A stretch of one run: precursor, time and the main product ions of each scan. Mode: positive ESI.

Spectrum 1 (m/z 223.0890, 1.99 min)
{165.0892, 100.0}  {83.0244, 71.3}  {178.0588, 70.2}  {162.1288, 61.7}  {177.0521, 48.9}  {205.0822, 48.9}  {205.1109, 48.9}  {201.0449, 42.5}  {185.1606, 34.0}

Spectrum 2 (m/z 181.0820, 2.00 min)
{181.0827, 100.0}  {135.1056, 8.3}  {105.0304, 6.9}  {123.0786, 6.2}  {159.9706, 6.1}  {165.0904, 5.9}  {127.0718, 5.8}  {119.0844, 5.0}  {125.0503, 4.1}  {127.0468, 3.8}

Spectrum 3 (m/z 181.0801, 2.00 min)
{181.0839, 100.0}  {165.0923, 15.4}  {159.9716, 9.5}  {121.0727, 7.5}  {123.0413, 5.8}  {141.9616, 5.7}  {110.0594, 5.3}  {163.0723, 5.3}  {97.0641, 5.0}  {95.0901, 4.9}

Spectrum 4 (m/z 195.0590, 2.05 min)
{195.0595, 100.0}  {135.0467, 3.6}  {137.0572, 3.6}  {166.0874, 3.5}

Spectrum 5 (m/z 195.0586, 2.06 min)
{195.0614, 100.0}  {112.9931, 5.4}  {136.1156, 4.3}  {172.9769, 3.7}  {135.1136, 3.3}  {171.8408, 3.3}  {135.1532, 1.8}

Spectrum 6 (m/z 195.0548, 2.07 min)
{123.0804, 100.0}  {133.0730, 88.2}  {177.1195, 78.0}  {108.0498, 72.0}  {86.9469, 64.7}

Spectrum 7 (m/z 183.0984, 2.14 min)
{165.0931, 100.0}  {125.0621, 40.9}  {159.9655, 23.1}  {123.0837, 20.9}  {138.1024, 14.5}  {166.0935, 12.1}  {93.0493, 9.9}  {137.1004, 9.7}  {101.0528, 9.2}  {160.9736, 8.4}

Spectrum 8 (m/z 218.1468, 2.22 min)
{183.0998, 100.0}  {201.1066, 28.8}  {184.1031, 28.1}  {165.0887, 15.0}  {139.0747, 7.4}  {125.0885, 6.2}  {158.0654, 5.8}  {165.1310, 5.8}  {149.0966, 5.5}  {99.0835, 4.9}

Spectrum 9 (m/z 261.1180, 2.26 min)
{261.1205, 100.0}  {167.1023, 11.0}  {183.0990, 9.1}  {136.0647, 6.9}  {136.0810, 6.6}  {225.1148, 5.3}  {193.0364, 4.9}  {127.0741, 4.4}  {242.1049, 4.3}  {233.0726, 3.9}

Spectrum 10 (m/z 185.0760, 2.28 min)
{125.0609, 100.0}  {139.0827, 74.1}  {154.0637, 70.7}  {148.1247, 69.8}  {167.0648, 63.8}  {163.1178, 61.2}  {169.0812, 56.1}  {179.9746, 54.3}  {142.9842, 48.3}  {156.1077, 42.2}

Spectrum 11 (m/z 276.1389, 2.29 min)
{276.1419, 100.0}  {162.0407, 39.5}  {230.1412, 28.8}  {259.1099, 27.4}  {116.0328, 18.1}  {139.0735, 16.2}  {267.0376, 16.2}  {219.0381, 15.6}  {239.1332, 15.3}  {215.1577, 14.2}

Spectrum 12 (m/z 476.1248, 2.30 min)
{347.0939, 100.0}  {185.0817, 52.4}  {476.1295, 40.9}  {209.0748, 38.5}  {168.9931, 37.2}  {201.0191, 33.4}  {194.0650, 24.9}  {349.0829, 24.6}  {244.0627, 24.1}  {235.0506, 22.7}

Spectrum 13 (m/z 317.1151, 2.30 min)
{209.0822, 100.0}  {194.0594, 66.6}  {281.1057, 66.6}  {227.0980, 51.5}  {167.0722, 30.4}  {185.0849, 26.5}  {220.0661, 23.2}  {272.1498, 19.9}  {251.0891, 19.3}  {178.0074, 18.7}

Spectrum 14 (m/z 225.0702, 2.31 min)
{225.0738, 100.0}  {207.1389, 12.5}  {167.0695, 11.5}  {209.1575, 10.4}  {209.0913, 10.1}  {95.0890, 9.1}  {129.0892, 9.1}  {131.0886, 7.9}  {209.1105, 7.9}  {99.0432, 7.0}

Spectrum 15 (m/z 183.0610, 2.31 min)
{183.0621, 100.0}  {159.9668, 64.0}  {165.1236, 43.8}  {165.0876, 42.9}  {141.9605, 41.4}  {121.1030, 30.5}  {113.9650, 27.6}  {154.0646, 27.6}  {129.9536, 23.6}  {155.0983, 15.8}

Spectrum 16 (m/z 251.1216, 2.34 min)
{251.1236, 100.0}  {193.0745, 17.8}  {233.1535, 17.8}  {197.0809, 13.3}  {207.0734, 10.1}  {157.0691, 9.9}  {249.0609, 9.9}  {163.0701, 8.1}  {215.1309, 4.3}  {140.0503, 4.1}

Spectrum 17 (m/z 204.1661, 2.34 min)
{112.0852, 100.0}  {158.1273, 16.9}  {187.1004, 15.3}  {186.1618, 11.8}  {187.1200, 11.1}  {142.1126, 9.3}  {127.1014, 8.8}  {113.0843, 7.8}  {159.1271, 7.3}  {185.1129, 7.1}

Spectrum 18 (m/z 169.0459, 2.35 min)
{169.0490, 100.0}  {109.0593, 17.8}  {124.0755, 15.6}  {151.0728, 11.6}  {111.0426, 9.9}  {125.0557, 9.4}  {125.0944, 8.3}  {125.0420, 7.5}

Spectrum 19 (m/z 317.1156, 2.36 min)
{209.0829, 100.0}  {194.0527, 77.8}  {197.0755, 68.0}  {281.1041, 60.4}  {182.0546, 60.0}  {251.0896, 59.3}  {167.0734, 45.5}  {227.0908, 40.0}  {299.1112, 37.1}  {183.1012, 25.1}

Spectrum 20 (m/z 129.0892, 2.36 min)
{129.0880, 100.0}  {111.0794, 24.3}  {83.0859, 14.5}  {112.0856, 11.6}  {91.0452, 6.8}

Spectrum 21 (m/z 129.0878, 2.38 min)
{111.0791, 100.0}  {111.0162, 22.7}  {120.0254, 15.3}  {83.0868, 8.8}

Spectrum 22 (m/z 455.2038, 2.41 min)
{215.1390, 100.0}  {251.1205, 15.6}  {227.1243, 13.1}  {216.1419, 12.6}  {185.0782, 10.3}  {197.1292, 9.5}  {195.0862, 7.6}  {209.1013, 7.4}  {409.1747, 7.3}  {241.1420, 7.2}

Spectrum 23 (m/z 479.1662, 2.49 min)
{185.0819, 100.0}  {227.0922, 90.3}  {209.0801, 86.8}  {281.1025, 77.2}  {251.1272, 48.4}  {133.0508, 40.7}  {311.1113, 37.9}  {251.0923, 33.5}  {299.1128, 31.0}  {167.0695, 27.9}

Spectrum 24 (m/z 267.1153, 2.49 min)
{249.1536, 100.0}  {250.0997, 81.7}  {209.1206, 69.5}  {210.0798, 65.9}  {189.0874, 58.6}  {193.0507, 57.3}  {137.0443, 53.7}  {251.1465, 45.1}  {163.1166, 39.0}  {249.1101, 39.0}

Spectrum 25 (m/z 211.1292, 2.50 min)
{151.1132, 100.0}  {153.0877, 65.1}  {167.0658, 47.2}  {109.0606, 46.2}  {133.0950, 45.3}  {100.0796, 44.3}  {123.0764, 43.4}  {169.1155, 40.6}  {109.1033, 37.7}  {150.0612, 36.8}

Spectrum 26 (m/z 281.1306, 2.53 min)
{281.1332, 100.0}  {219.0988, 8.5}  {125.1333, 7.4}  {138.0878, 7.3}  {123.0326, 7.0}  {223.1005, 6.9}  {168.0999, 6.8}  {106.0409, 6.4}  {265.1305, 6.3}  {183.1024, 6.2}

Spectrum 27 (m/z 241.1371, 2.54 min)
{241.1405, 100.0}  {153.0858, 4.4}  {205.1208, 4.0}  {207.1325, 3.9}  {177.1588, 3.4}  {159.0793, 3.3}  {225.1120, 3.3}  {161.0973, 3.1}  {182.1308, 3.0}  {135.0784, 2.5}

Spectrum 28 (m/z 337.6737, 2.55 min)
{244.1287, 100.0}  {171.1122, 56.5}  {143.1190, 49.9}  {245.1332, 14.7}  {261.1232, 13.2}  {233.1256, 10.9}  {130.0466, 7.9}  {301.1124, 7.8}  {284.0017, 7.3}  {219.1456, 6.4}

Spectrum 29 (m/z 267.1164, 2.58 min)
{267.1201, 100.0}  {249.1509, 12.3}  {208.1023, 7.8}  {123.0465, 6.3}  {191.1185, 6.2}  {249.1167, 6.2}  {203.0967, 6.1}  {220.0841, 5.6}  {261.0655, 5.1}  {213.1263, 4.0}

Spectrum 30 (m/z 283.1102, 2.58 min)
{283.1144, 100.0}  {281.1320, 23.5}  {265.1438, 20.2}  {249.1454, 15.4}  {267.1638, 14.6}  {247.2390, 12.2}  {185.1167, 10.5}  {165.0950, 8.5}  {265.0656, 8.5}  {184.0134, 7.7}

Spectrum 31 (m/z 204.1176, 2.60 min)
{187.0984, 100.0}  {123.0826, 28.7}  {151.0738, 12.9}  {188.1069, 11.9}  {95.0920, 10.1}  {141.0931, 9.4}  {169.1001, 7.9}  {144.0553, 7.7}  {95.1194, 4.0}

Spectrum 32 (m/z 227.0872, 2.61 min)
{227.0854, 100.0}  {181.0423, 31.3}  {140.0462, 31.1}  {209.0689, 22.3}  {169.0829, 14.2}  {166.1350, 13.3}  {100.0491, 12.4}  {173.0966, 12.2}  {95.0442, 11.6}  {99.0415, 11.2}

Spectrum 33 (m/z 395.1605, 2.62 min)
{209.0761, 100.0}  {393.2067, 73.0}  {211.0980, 13.0}  {209.0542, 11.7}  {315.0906, 10.6}  {175.1083, 9.9}  {221.0755, 9.3}  {168.1079, 8.7}  {239.0872, 8.4}  {359.1776, 8.4}

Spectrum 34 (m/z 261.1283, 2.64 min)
{243.1239, 100.0}  {187.0953, 39.2}  {151.0743, 35.3}  {123.0790, 27.4}  {244.1224, 25.3}  {169.0844, 20.9}  {95.0814, 13.8}  {227.1228, 13.6}  {102.0904, 11.5}  {205.1059, 10.9}

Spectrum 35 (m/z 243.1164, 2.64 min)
{153.0934, 100.0}  {123.0796, 93.6}  {207.1337, 89.4}  {101.0585, 68.8}  {185.1125, 66.5}  {185.0807, 52.4}  {187.0537, 47.1}  {225.1480, 46.5}  {167.1079, 44.7}  {191.1091, 40.0}

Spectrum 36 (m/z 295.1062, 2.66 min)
{235.0976, 100.0}  {228.0681, 71.8}  {253.0287, 66.7}  {277.1101, 58.6}  {279.1121, 58.6}  {245.0661, 56.6}  {227.1075, 55.6}  {181.0813, 54.6}  {254.0273, 54.6}  {244.0842, 52.5}

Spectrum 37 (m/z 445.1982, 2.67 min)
{265.1421, 100.0}  {247.1301, 12.6}  {266.1447, 12.3}  {283.1602, 6.3}  {193.0830, 5.9}  {217.1238, 4.8}  {267.1527, 4.8}  {235.1336, 3.7}  {249.1395, 3.0}  {159.0770, 2.8}

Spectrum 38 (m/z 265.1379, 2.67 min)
{265.1417, 100.0}  {193.0801, 17.3}  {111.0431, 12.9}  {175.0786, 12.0}  {231.1270, 11.6}  {185.1219, 9.9}  {167.0784, 8.3}  {201.1263, 7.7}  {207.0566, 6.6}  {161.0868, 6.3}

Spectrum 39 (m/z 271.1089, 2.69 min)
{191.1064, 100.0}  {84.9620, 98.9}  {167.0611, 92.1}  {269.1390, 80.7}  {269.3207, 77.3}  {169.0824, 61.4}  {190.1338, 61.4}  {193.0798, 61.4}  {177.0872, 59.1}  {252.1253, 59.1}

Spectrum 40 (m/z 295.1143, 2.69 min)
{225.0818, 100.0}  {139.0531, 97.2}  {169.0654, 97.2}  {110.0749, 81.9}  {278.1740, 80.6}  {241.0775, 77.8}  {237.1018, 76.4}  {273.0739, 72.2}  {215.0912, 70.9}  {189.0884, 69.5}

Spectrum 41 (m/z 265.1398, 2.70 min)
{265.1427, 100.0}  {193.0850, 10.0}  {167.1043, 7.5}  {175.0808, 5.2}  {159.0879, 4.3}  {171.0788, 4.1}  {159.1197, 3.7}  {207.0950, 3.5}  {187.1154, 3.5}  {145.0987, 3.4}

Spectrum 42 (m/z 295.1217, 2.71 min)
{139.0492, 100.0}  {293.1335, 78.0}  {133.0539, 61.0}  {237.1152, 49.4}  {201.0032, 45.6}  {233.0853, 41.7}  {293.1653, 40.7}  {101.0630, 37.4}  {121.0384, 36.8}  {181.0889, 35.2}

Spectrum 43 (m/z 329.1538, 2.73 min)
{107.0480, 100.0}  {149.0979, 74.2}  {173.0559, 62.8}  {233.0802, 57.2}  {313.1537, 25.9}  {215.1144, 24.9}  {145.0525, 24.0}  {203.0637, 22.2}  {237.0387, 20.6}  {275.1734, 20.6}

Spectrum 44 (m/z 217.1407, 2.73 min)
{217.1424, 100.0}  {97.0991, 16.2}  {199.1284, 15.9}  {95.0892, 15.0}  {165.1249, 11.0}  {166.0023, 10.0}  {157.0646, 9.1}  {139.1046, 8.1}  {173.0822, 8.1}  {200.1315, 8.0}

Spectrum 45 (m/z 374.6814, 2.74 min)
{244.1652, 100.0}  {233.0949, 62.6}  {167.0808, 46.9}  {215.0866, 26.5}  {261.0893, 20.3}  {243.0784, 19.1}  {185.0938, 19.0}  {217.1293, 16.3}  {147.1120, 11.4}  {245.1681, 11.2}

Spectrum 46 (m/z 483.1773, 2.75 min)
{483.1829, 100.0}  {225.1102, 13.3}  {297.1143, 8.0}  {283.0934, 7.7}  {137.0607, 7.1}  {309.1311, 7.1}  {251.1244, 6.6}  {315.1283, 5.7}  {267.1469, 5.5}  {211.0728, 4.9}

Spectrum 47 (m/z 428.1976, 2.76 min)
{428.2028, 100.0}  {184.0730, 66.5}  {104.1068, 17.8}  {239.1282, 7.1}  {148.0609, 6.5}  {166.0666, 6.3}  {101.0602, 5.0}  {247.0898, 4.6}  {172.9647, 4.5}  {189.1156, 4.1}

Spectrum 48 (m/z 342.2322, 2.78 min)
{229.1545, 100.0}  {211.1454, 21.0}  {230.1557, 17.3}  {183.1504, 13.8}  {163.0794, 6.3}  {325.1978, 6.2}  {132.0988, 6.1}  {229.0945, 5.7}  {243.1136, 5.4}  {324.1867, 5.3}

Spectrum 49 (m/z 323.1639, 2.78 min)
{305.1599, 100.0}  {231.1228, 47.3}  {185.1200, 39.7}  {195.1040, 26.5}  {259.1536, 20.7}  {213.1138, 16.7}  {167.1072, 14.3}  {149.0975, 13.3}  {306.1617, 13.2}  {121.0938, 12.4}

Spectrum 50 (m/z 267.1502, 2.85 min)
{249.1109, 100.0}  {249.1494, 21.1}  {250.1148, 21.1}  {231.1362, 14.1}  {179.1076, 12.7}  {191.1062, 8.6}  {217.0748, 7.9}  {176.9430, 7.7}  {250.1487, 7.5}  {191.0090, 7.3}

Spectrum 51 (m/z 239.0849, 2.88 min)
{239.0885, 100.0}  {169.0626, 4.0}  {127.0995, 2.6}  {181.0498, 2.3}  {221.1157, 2.2}  {181.1229, 1.9}  {233.0762, 1.6}

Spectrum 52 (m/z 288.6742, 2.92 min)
{116.0708, 100.0}  {251.1509, 62.2}  {110.0687, 23.7}  {223.1520, 13.8}  {178.1280, 13.5}  {206.1232, 7.2}  {111.0767, 4.7}  {252.1444, 4.6}  {177.0581, 3.9}  {287.1448, 3.9}

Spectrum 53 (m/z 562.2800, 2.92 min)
{229.1543, 100.0}  {185.0915, 18.0}  {230.1567, 15.7}  {321.1290, 12.1}  {360.1953, 12.1}  {203.1043, 11.4}  {361.1940, 8.7}  {219.1048, 5.1}  {314.1178, 4.9}  {185.0571, 4.9}

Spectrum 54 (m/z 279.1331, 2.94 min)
{279.1317, 100.0}  {211.0744, 38.5}  {237.0750, 22.2}  {225.0992, 16.3}  {212.0770, 14.6}  {243.0948, 14.1}  {169.1083, 13.9}  {226.0927, 13.7}  {261.1473, 13.7}  {243.1680, 13.4}

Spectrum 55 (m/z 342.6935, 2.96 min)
{181.0495, 100.0}  {230.1140, 50.8}  {215.1391, 40.1}  {243.1308, 35.4}  {213.0871, 28.1}  {145.0513, 11.9}  {325.1597, 11.9}  {199.0603, 9.2}  {221.1605, 9.2}  {214.0957, 8.6}

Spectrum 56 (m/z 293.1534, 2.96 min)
{275.1479, 100.0}  {173.1164, 50.6}  {155.1066, 36.6}  {276.1501, 19.8}  {229.1429, 16.7}  {201.1100, 11.5}  {122.0231, 11.0}  {274.1090, 10.4}  {230.1459, 9.3}  {171.1035, 8.4}

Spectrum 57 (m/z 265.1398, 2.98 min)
{265.1418, 100.0}  {192.1198, 9.1}  {198.0790, 9.1}  {246.1497, 8.7}  {249.1162, 8.5}  {156.0629, 8.2}  {154.0766, 8.0}  {185.0697, 7.6}  {159.0845, 7.3}  {85.0685, 6.9}

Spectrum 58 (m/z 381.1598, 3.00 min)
{363.1473, 100.0}  {345.1540, 87.0}  {143.1040, 73.9}  {345.2213, 65.2}  {200.1167, 61.8}  {205.0706, 59.1}  {101.0607, 58.3}  {183.1059, 56.5}  {251.1219, 56.5}  {345.0792, 56.5}

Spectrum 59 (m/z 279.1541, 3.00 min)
{185.1142, 100.0}  {205.0867, 95.8}  {225.0929, 84.1}  {263.1370, 65.9}  {197.1233, 62.8}  {179.1760, 55.3}  {219.1396, 51.1}  {261.0617, 51.1}  {231.0967, 47.9}  {234.1564, 47.9}

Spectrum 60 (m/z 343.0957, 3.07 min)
{181.0491, 100.0}  {325.0936, 14.9}  {199.0617, 13.8}  {182.0547, 11.3}  {341.1918, 10.1}  {297.1138, 5.2}  {183.0560, 3.8}  {289.1697, 3.6}  {163.0754, 3.5}  {155.0695, 3.4}

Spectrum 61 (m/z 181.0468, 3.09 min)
{181.0494, 100.0}  {135.1145, 9.4}  {97.9706, 5.6}  {107.1143, 1.7}  {149.8505, 1.7}

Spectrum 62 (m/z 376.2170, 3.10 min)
{229.1503, 100.0}  {245.1285, 45.0}  {230.1528, 40.5}  {360.2245, 25.8}  {233.0510, 24.9}  {253.0779, 20.7}  {181.0447, 20.1}  {177.0596, 19.2}  {297.1334, 19.2}  {183.1421, 18.0}

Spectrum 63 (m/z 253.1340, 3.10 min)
{209.1173, 100.0}  {217.0495, 64.8}  {199.1838, 50.8}  {123.0415, 48.4}  {191.1150, 46.1}  {236.1442, 35.9}  {210.1156, 33.6}  {207.0672, 32.8}  {234.1211, 31.2}  {219.1403, 30.5}

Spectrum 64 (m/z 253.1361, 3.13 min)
{163.1075, 100.0}  {159.0852, 54.5}  {127.0749, 51.8}  {235.1244, 50.0}  {193.1264, 47.3}  {163.0758, 45.5}  {95.0491, 44.6}  {236.0916, 44.6}  {97.0997, 42.0}  {219.1317, 40.2}

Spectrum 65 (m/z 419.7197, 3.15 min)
{230.1114, 100.0}  {337.2239, 23.3}  {231.1092, 12.0}  {249.1119, 10.9}  {366.2206, 10.4}  {365.2137, 9.6}  {213.0818, 9.6}  {252.1359, 8.8}  {183.1477, 8.1}  {245.1249, 7.9}

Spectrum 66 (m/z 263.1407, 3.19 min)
{245.1388, 100.0}  {227.1272, 85.9}  {189.1108, 32.9}  {171.1015, 18.8}  {246.1396, 15.1}  {125.0950, 13.5}  {228.1360, 6.0}  {97.1011, 3.2}  {135.0761, 2.9}  {153.0881, 2.4}

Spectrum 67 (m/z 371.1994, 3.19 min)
{209.1532, 100.0}  {191.1409, 51.1}  {133.0986, 44.4}  {192.1440, 16.1}  {210.1548, 13.4}  {369.2271, 12.5}  {369.1864, 9.2}  {351.2139, 8.5}  {173.1301, 7.7}  {109.1038, 7.1}

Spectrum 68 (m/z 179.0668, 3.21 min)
{179.0706, 100.0}  {161.0632, 35.6}  {147.0464, 29.2}  {119.0521, 5.8}  {153.1278, 4.7}  {162.0695, 4.3}

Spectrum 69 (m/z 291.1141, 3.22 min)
{215.1361, 100.0}  {256.1295, 96.7}  {237.1490, 88.7}  {161.1328, 87.1}  {278.7897, 87.1}  {159.1244, 83.8}  {127.0403, 82.2}  {163.0906, 82.2}  {263.1494, 79.0}  {148.1279, 67.7}

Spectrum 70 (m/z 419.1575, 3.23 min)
{205.0861, 100.0}  {265.1097, 65.6}  {173.0586, 51.1}  {235.0970, 39.2}  {167.0705, 38.8}  {217.0875, 37.2}  {401.1603, 24.0}  {247.0939, 18.9}  {206.0915, 15.9}  {190.0636, 15.8}

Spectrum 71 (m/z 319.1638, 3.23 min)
{301.1649, 100.0}  {245.1383, 52.8}  {283.1569, 47.2}  {167.0371, 46.0}  {227.1296, 33.1}  {121.1020, 23.9}  {284.1516, 23.9}  {95.0470, 18.1}  {302.1755, 16.9}  {123.0790, 14.1}

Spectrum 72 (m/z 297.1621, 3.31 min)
{257.2470, 100.0}  {261.1496, 96.4}  {279.1201, 82.8}  {260.1717, 80.0}  {277.1745, 71.8}  {179.1063, 69.1}  {213.1095, 67.3}  {195.1385, 63.7}  {95.0851, 62.8}  {173.0978, 60.9}

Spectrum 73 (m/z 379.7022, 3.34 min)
{217.1354, 100.0}  {227.1039, 67.9}  {229.1232, 62.2}  {118.0880, 51.0}  {344.1829, 46.1}  {245.1275, 45.6}  {171.1158, 41.7}  {345.1932, 41.2}  {247.1387, 25.1}  {112.0785, 24.9}

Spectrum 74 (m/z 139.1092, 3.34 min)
{139.1120, 100.0}  {121.0981, 19.5}  {93.0687, 12.4}

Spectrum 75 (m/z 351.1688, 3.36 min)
{333.1997, 100.0}  {205.0746, 81.3}  {213.0908, 78.5}  {203.1416, 65.4}  {191.1033, 64.5}  {99.0411, 58.0}  {283.0937, 58.0}  {335.1891, 58.0}  {216.9606, 56.1}  {221.0830, 54.2}

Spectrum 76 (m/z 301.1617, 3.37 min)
{301.1626, 100.0}  {209.1171, 18.0}  {227.1230, 15.8}  {192.1048, 12.6}  {241.1389, 9.5}  {145.1001, 7.5}  {259.0678, 7.3}  {181.1189, 7.2}  {163.1137, 6.6}  {181.0950, 6.6}

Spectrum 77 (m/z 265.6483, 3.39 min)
{182.0909, 100.0}  {107.0497, 93.6}  {245.0051, 79.5}  {144.0708, 76.9}  {217.0874, 73.1}  {185.1057, 71.8}  {231.1361, 71.8}  {189.1280, 65.3}  {113.0543, 61.5}  {134.0655, 61.5}

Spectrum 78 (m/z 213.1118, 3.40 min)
{213.1109, 100.0}  {167.1013, 34.6}  {150.0598, 34.3}  {149.0585, 27.3}  {169.0760, 18.7}  {149.0953, 16.8}  {177.1262, 14.6}  {196.0735, 14.1}  {123.1064, 13.0}  {105.0327, 10.0}

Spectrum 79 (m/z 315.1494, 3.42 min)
{107.0483, 100.0}  {133.0652, 68.2}  {191.1067, 63.4}  {149.0588, 56.1}  {297.1463, 44.5}  {177.0887, 33.3}  {237.0996, 26.5}  {267.1661, 18.9}  {166.0758, 16.4}  {261.1476, 16.4}

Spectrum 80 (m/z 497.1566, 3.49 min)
{185.0782, 100.0}  {151.0386, 83.3}  {169.0493, 40.6}  {313.0919, 37.3}  {295.0837, 32.7}  {267.1208, 29.1}  {495.2471, 22.0}  {297.1422, 15.3}  {296.0878, 13.8}  {152.0387, 13.3}

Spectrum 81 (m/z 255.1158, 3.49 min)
{255.1185, 100.0}  {81.0311, 16.5}  {199.1559, 16.3}  {139.0773, 15.3}  {169.0822, 14.2}  {237.2253, 12.6}  {143.0838, 11.9}  {161.0966, 11.4}  {209.0588, 11.2}  {250.0754, 11.2}

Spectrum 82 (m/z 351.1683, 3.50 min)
{349.1613, 100.0}  {349.1939, 97.0}  {127.0702, 82.8}  {91.0548, 81.8}  {85.0627, 68.7}  {313.1899, 66.7}  {328.1281, 64.7}  {333.2264, 64.7}  {109.0607, 62.6}  {185.1106, 58.6}

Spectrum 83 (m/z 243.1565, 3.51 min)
{243.1561, 100.0}  {227.1274, 42.8}  {100.0493, 19.3}  {95.0891, 16.7}  {133.0927, 15.8}  {209.1183, 15.5}  {225.1409, 14.8}  {207.1752, 14.4}  {226.7611, 13.9}  {173.0161, 12.5}

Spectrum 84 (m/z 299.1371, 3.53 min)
{283.1512, 100.0}  {263.1280, 56.1}  {183.0998, 50.4}  {263.1682, 39.4}  {265.1466, 39.0}  {257.2502, 36.4}  {297.1247, 36.4}  {235.0936, 35.2}  {223.1308, 34.5}  {283.1873, 33.0}

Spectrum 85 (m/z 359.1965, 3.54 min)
{181.0905, 100.0}  {189.0836, 65.0}  {317.1396, 57.3}  {343.1726, 56.3}  {285.1182, 55.8}  {189.1155, 48.5}  {283.1393, 38.8}  {207.1431, 34.0}  {108.0892, 33.0}  {135.0881, 32.5}

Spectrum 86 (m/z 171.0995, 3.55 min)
{125.0939, 100.0}  {125.0574, 71.5}  {97.0603, 38.4}  {143.0725, 36.1}  {126.0984, 32.3}  {143.1147, 27.4}  {135.1117, 22.8}  {153.1288, 21.7}  {112.0846, 21.3}  {78.9795, 20.9}

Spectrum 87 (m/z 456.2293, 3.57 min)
{453.2738, 100.0}  {184.0779, 78.0}  {104.1058, 72.1}  {454.2800, 69.2}  {453.2340, 68.4}  {237.1207, 64.0}  {164.1205, 61.1}  {195.1019, 61.1}  {256.0969, 57.4}  {269.1292, 50.8}

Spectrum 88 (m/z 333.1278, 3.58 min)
{167.0685, 100.0}  {137.0581, 60.2}  {168.0718, 15.9}  {303.1173, 12.8}  {315.1182, 8.4}  {151.0721, 6.3}  {138.0659, 5.8}  {288.0999, 5.3}  {271.0951, 4.8}  {179.0701, 4.2}

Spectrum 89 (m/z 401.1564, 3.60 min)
{401.1601, 100.0}  {399.1534, 35.3}  {367.2061, 30.5}  {314.1580, 19.9}  {367.2511, 17.5}  {229.1280, 17.0}  {350.1962, 16.7}  {101.0599, 16.4}  {158.0668, 16.4}  {245.1567, 16.4}

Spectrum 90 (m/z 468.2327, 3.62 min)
{217.1093, 100.0}  {173.0806, 91.1}  {433.2048, 81.4}  {235.1161, 42.7}  {155.0677, 30.2}  {451.2171, 23.2}  {323.1648, 21.1}  {261.1344, 18.4}  {451.1753, 12.8}  {218.1117, 12.6}

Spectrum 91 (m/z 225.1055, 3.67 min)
{179.1055, 100.0}  {209.1529, 82.1}  {139.0776, 69.9}  {85.0275, 62.6}  {151.1141, 55.3}  {182.9445, 55.3}  {171.0901, 54.4}  {167.0312, 52.0}  {105.0701, 48.8}  {93.0682, 47.1}

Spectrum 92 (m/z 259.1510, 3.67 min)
{259.1534, 100.0}  {203.1255, 19.5}  {257.2392, 16.1}  {153.1311, 13.5}  {195.0966, 12.6}  {179.0689, 11.8}  {235.0911, 11.8}  {111.1175, 11.2}  {204.1295, 10.8}  {217.0378, 10.8}

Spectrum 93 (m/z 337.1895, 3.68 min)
{335.1818, 100.0}  {155.1023, 15.7}  {303.1844, 15.7}  {183.1009, 11.6}  {304.1821, 11.2}  {194.0683, 11.0}  {109.0954, 10.0}  {151.0998, 9.7}  {319.1909, 9.4}  {97.0588, 9.3}

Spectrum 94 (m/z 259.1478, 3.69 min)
{95.0873, 100.0}  {203.1234, 87.5}  {151.1161, 77.5}  {213.0767, 77.5}  {133.1039, 73.7}  {136.1252, 70.0}  {112.0840, 66.3}  {224.1229, 63.7}  {242.1465, 61.3}  {238.1566, 60.0}

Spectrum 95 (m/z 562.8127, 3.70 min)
{344.1807, 100.0}  {199.1435, 40.5}  {118.0850, 21.7}  {345.1800, 19.9}  {171.1484, 16.8}  {199.1087, 16.3}  {227.1016, 16.0}  {326.1712, 15.4}  {342.1816, 13.0}  {245.1263, 12.9}

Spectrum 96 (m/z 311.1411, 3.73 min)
{311.1441, 100.0}  {309.1635, 28.0}  {293.2250, 24.3}  {309.1291, 22.2}  {293.2001, 14.3}  {293.1654, 12.4}  {215.1387, 11.8}  {291.1272, 11.2}  {249.1456, 9.9}  {275.2047, 9.6}

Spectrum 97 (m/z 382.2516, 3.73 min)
{382.2516, 100.0}  {290.2110, 18.4}  {349.2033, 12.1}  {365.1984, 11.8}  {337.1985, 11.5}  {131.0741, 10.4}  {380.1864, 10.3}  {121.0965, 9.8}  {190.0953, 9.7}  {217.0871, 9.3}

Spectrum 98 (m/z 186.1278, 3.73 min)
{186.1254, 100.0}  {163.1192, 53.3}  {164.1255, 25.2}  {97.0278, 18.0}  {145.0981, 14.7}  {165.0793, 14.5}  {100.0694, 14.0}  {169.1207, 13.2}  {125.0869, 12.2}  {167.0973, 10.2}

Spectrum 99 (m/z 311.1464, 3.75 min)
{311.1483, 100.0}  {309.1572, 30.9}  {293.2126, 19.5}  {237.1088, 13.8}  {309.1294, 13.5}  {295.1975, 12.6}  {273.1871, 10.9}  {169.0822, 10.4}  {177.1256, 9.3}  {233.1504, 9.2}

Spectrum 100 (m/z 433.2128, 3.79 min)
{307.1773, 100.0}  {173.0966, 52.2}  {107.0496, 39.1}  {147.0776, 31.4}  {108.0543, 31.2}  {308.1768, 26.6}  {361.1663, 25.8}  {362.1827, 22.0}  {133.0502, 19.6}  {307.1216, 18.8}

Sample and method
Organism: Mus musculus
Instrument: maXis
Preparation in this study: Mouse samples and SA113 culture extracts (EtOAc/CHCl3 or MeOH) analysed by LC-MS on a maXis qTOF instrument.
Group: G2
Data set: Staphylococcus aureus SA113 - Mice atopic dermatitis experiments
Repository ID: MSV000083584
